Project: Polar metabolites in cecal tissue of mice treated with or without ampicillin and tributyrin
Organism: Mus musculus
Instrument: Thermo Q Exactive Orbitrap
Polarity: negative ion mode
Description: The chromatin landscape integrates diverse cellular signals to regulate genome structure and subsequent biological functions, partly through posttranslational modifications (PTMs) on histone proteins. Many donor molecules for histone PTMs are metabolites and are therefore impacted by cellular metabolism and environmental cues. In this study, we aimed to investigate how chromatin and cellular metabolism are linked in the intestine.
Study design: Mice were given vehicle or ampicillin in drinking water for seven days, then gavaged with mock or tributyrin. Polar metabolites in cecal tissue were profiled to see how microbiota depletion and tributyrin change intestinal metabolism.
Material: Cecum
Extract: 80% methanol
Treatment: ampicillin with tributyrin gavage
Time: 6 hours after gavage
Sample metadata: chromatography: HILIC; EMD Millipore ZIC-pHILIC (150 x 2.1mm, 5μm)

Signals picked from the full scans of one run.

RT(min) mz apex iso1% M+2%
10.65 251.059 4.4e4 - -
10.65 443.193 4.0e5 23 4
10.65 565.121 9.7e4 29 -
10.68 108.020 1.0e5 - -
10.68 66.010 7.5e4 - -
10.68 150.067 5.8e4 - -
10.68 88.988 5.1e4 - -
10.71 217.083 1.3e5 - -
10.71 235.082 1.2e5 - -
10.71 303.060 7.4e4 - -
10.74 325.042 1.7e5 - -
10.74 341.015 6.7e4 - -
10.74 61.009 6.4e4 - -
10.75 565.214 7.5e4 27 6
10.75 607.132 4.2e4 28 -
10.78 128.072 5.1e4 - -
10.78 172.062 5.1e4 - -
10.81 146.082 1.3e5 - -
10.84 72.993 1.5e5 - -
10.84 88.997 6.7e4 - -
10.87 107.025 5.2e4 - -
10.87 130.041 5.0e4 - -
10.90 119.035 1.3e5 - -
10.90 84.991 1.3e5 - -
10.94 256.086 3.1e5 - -
10.94 61.009 4.4e4 - -
10.97 146.046 2.3e5 - -
10.97 229.083 1.2e5 - -
10.97 274.112 7.1e4 - -
10.97 135.030 4.7e4 - -
11.00 145.052 2.2e5 - -
11.00 152.065 9.6e4 - -
11.00 159.068 7.7e4 - -
11.00 162.023 7.6e4 - -
11.00 238.128 5.1e4 - -
11.03 311.116 4.6e5 14 -
11.03 310.119 1.3e5 - -
11.03 120.057 9.3e4 - -
11.03 309.100 9.2e4 - -
11.03 303.233 7.6e4 - -
11.03 129.056 6.8e4 - -
11.06 197.067 3.4e5 8 -
11.06 66.010 1.2e5 - -
11.06 153.998 8.9e4 - -
11.06 195.051 6.2e4 - -
11.06 178.072 5.3e4 - -
11.10 169.098 2.9e5 - -
11.10 122.086 2.8e5 - -
11.10 120.070 2.3e5 - -
11.10 266.125 1.1e5 - -
11.10 141.067 8.0e4 - -
11.10 89.052 5.5e4 - -
11.10 220.083 5.3e4 - -
11.10 268.140 4.7e4 - -
11.10 266.089 4.7e4 - -
11.10 264.109 4.6e4 - -
11.13 263.161 2.0e5 - -
11.13 136.052 1.3e5 - -
11.13 90.010 1.3e5 - -
11.13 239.140 1.0e5 - -
11.13 131.035 1.0e5 - -
11.13 157.052 9.4e4 - -
11.13 133.052 9.3e4 - -
11.13 95.025 8.2e4 - -
11.13 171.067 8.1e4 - -
11.13 114.936 7.7e4 - -
11.13 150.067 7.5e4 - -
11.13 288.073 6.1e4 - -
11.13 175.062 5.9e4 - -
11.13 187.062 4.8e4 - -
11.16 263.097 4.7e5 10 4
11.16 149.045 2.4e5 - -
11.16 74.025 1.7e5 - -
11.16 201.124 1.2e5 - -
11.16 233.087 9.3e4 - -
11.16 308.135 7.1e4 - -
11.16 135.031 5.2e4 - -
11.19 190.036 2.4e5 - -
11.19 66.010 1.2e5 - -
11.19 251.097 1.0e5 - -
11.19 159.030 8.5e4 - -
11.19 134.028 6.5e4 - -
11.19 353.126 5.5e4 - -
11.19 293.176 5.0e4 - -
11.25 111.009 1.9e5 - -
11.25 84.009 1.7e5 - -
11.25 360.128 9.6e4 - -
11.25 85.004 9.3e4 - -
11.25 129.007 8.6e4 - -
11.25 163.025 8.5e4 - -
11.25 124.040 4.4e4 - -
11.29 163.061 4.3e5 - -
11.29 170.021 2.3e5 - -
11.29 247.093 8.7e4 - -
11.29 310.097 4.9e4 - -
11.29 349.100 4.4e4 - -
11.29 791.387 5.0e4 42 -
11.32 395.136 6.0e4 - -
11.32 279.010 5.2e4 - -
11.32 455.086 4.2e4 16 5
11.35 85.030 3.2e5 - -
11.35 196.073 1.1e5 - -
11.35 320.037 7.4e4 - -
11.35 116.929 6.4e4 - -
11.38 111.009 2.1e5 8 -
11.38 112.988 1.5e5 - -
11.38 140.986 1.1e5 - -
11.38 349.002 1.1e5 - -
11.38 226.996 8.1e4 - -
11.38 100.004 7.2e4 - -
11.38 225.007 5.9e4 - -
11.38 220.018 5.0e4 - -
11.41 217.083 3.7e5 10 -
11.41 381.121 9.2e4 - -
11.41 195.998 6.5e4 - -
11.45 144.067 5.8e4 - -
11.45 89.052 5.3e4 - -
11.45 185.093 5.2e4 - -
11.45 135.971 5.1e4 - -
11.48 320.062 2.4e5 11 -
11.48 110.025 4.4e4 - -
11.51 302.052 2.3e5 16 -
11.51 146.082 2.1e5 - -
11.51 176.056 9.5e4 - -
11.51 308.074 5.2e4 - -
11.51 349.125 5.2e4 - -
11.52 473.118 1.2e5 22 8
11.54 142.999 3.2e5 - -
11.54 134.049 2.6e5 - -
11.54 196.023 1.7e5 - -
11.54 112.023 1.3e5 - -
11.54 129.032 4.6e4 - -
11.58 206.103 3.8e5 8 -
11.61 131.010 5.7e4 - -
11.64 59.014 4.4e5 - -
11.64 89.052 5.3e4 - -
11.64 125.024 5.0e4 - -
11.67 113.025 3.9e5 6 -
11.67 366.109 2.4e5 - -
11.67 143.035 2.0e5 8 -
11.67 131.035 1.3e5 - -
11.67 114.936 8.6e4 - -
11.67 215.033 5.1e4 - -
11.67 278.124 4.5e4 - -
11.67 159.078 4.4e4 - -
11.67 125.900 4.3e4 - -
11.70 187.072 1.3e5 - -
11.70 187.109 7.7e4 - -
11.70 242.052 7.0e4 - -
11.70 188.093 6.9e4 - -
11.70 171.078 6.8e4 - -
11.70 116.935 4.7e4 - -
11.74 227.067 3.6e5 11 -
11.74 273.073 2.9e5 14 -
11.74 126.031 1.9e5 - -
11.74 114.989 1.3e5 13 -
11.74 122.025 1.2e5 - -
11.74 142.051 7.6e4 - -
11.74 114.020 7.0e4 - -
11.74 308.116 6.4e4 - -
11.74 135.032 5.8e4 - -
11.74 117.056 5.3e4 - -
11.74 112.999 4.3e4 - -
11.77 72.993 2.1e5 - -
11.77 159.979 1.8e5 14 -
11.77 130.984 1.8e5 - -
11.77 127.015 1.2e5 - -
11.77 272.959 9.3e4 29 -
11.77 172.098 8.0e4 - -
11.77 88.997 6.2e4 - -
11.77 236.005 5.7e4 - -
11.77 104.036 4.9e4 - -
11.77 142.026 4.3e4 - -
11.80 144.030 1.4e5 - -
11.80 254.015 1.4e5 - -
11.80 126.020 1.4e5 - -
11.80 146.961 1.2e5 - -
11.80 74.025 9.6e4 - -
11.80 139.007 5.9e4 - -
11.80 242.944 4.8e4 - -
11.80 288.936 4.8e4 - -
11.83 116.035 3.1e5 - -
11.83 226.966 1.9e5 11 14
11.83 206.046 1.6e5 - -
11.83 97.005 9.9e4 - -
11.83 195.045 6.8e4 - -
11.86 119.035 4.3e5 4 -
11.86 98.025 1.6e5 - -
11.86 114.031 1.2e5 - -
11.86 186.114 9.5e4 - -
11.86 225.024 9.1e4 - -
11.86 135.032 5.1e4 - -
11.87 595.132 6.9e4 30 7
11.93 165.034 1.6e5 - -
11.93 176.002 6.4e4 - -
11.93 317.018 4.6e4 - -
11.93 88.997 4.4e4 - -
11.96 72.993 2.0e5 - -
11.96 102.020 1.9e5 - -
11.96 192.979 5.0e4 - -
